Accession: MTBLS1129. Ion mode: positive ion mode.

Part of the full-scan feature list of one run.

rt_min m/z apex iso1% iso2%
3.40 655.954 5.2e3 - -
3.40 819.687 4.3e3 79 -
3.40 656.354 4.1e3 - -
3.41 991.252 2.0e4 - -
3.41 932.944 1.6e4 - -
3.41 933.183 1.2e4 - -
3.41 933.297 7.2e3 - -
3.41 922.504 7.0e3 - -
3.41 991.632 6.5e3 - -
3.41 905.913 3.6e3 - -
3.41 922.948 3.4e3 - -
3.41 427.677 3.2e3 - -
3.41 991.380 1.7e4 - -
3.42 922.617 6.3e3 - -
3.42 473.273 6.2e3 54 -
3.42 654.542 3.9e3 - -
3.43 388.191 1.4e4 47 -
3.43 203.063 1.1e4 13 -
3.43 654.342 6.1e3 - -
3.43 654.142 5.6e3 - -
3.43 525.795 1.6e4 59 -
3.44 637.865 8.1e3 38 -
3.45 638.357 8.8e3 - -
3.46 638.014 4.4e3 - -
3.47 199.188 4.3e3 - -
3.47 592.252 4.5e3 58 -
3.47 648.541 4.1e3 - -
3.47 648.740 3.7e3 - -
3.47 834.845 3.7e3 - -
3.47 724.009 3.4e3 - -
3.48 573.280 6.7e3 53 -
3.48 395.169 5.3e3 52 -
3.48 229.139 4.6e3 - -
3.48 723.808 3.7e3 - -
3.48 304.247 7.6e3 - -
3.49 290.065 3.1e3 - -
3.49 306.037 7.6e3 - -
3.49 216.071 7.3e3 - -
3.49 170.081 7.0e3 - -
3.49 202.053 3.5e3 - -
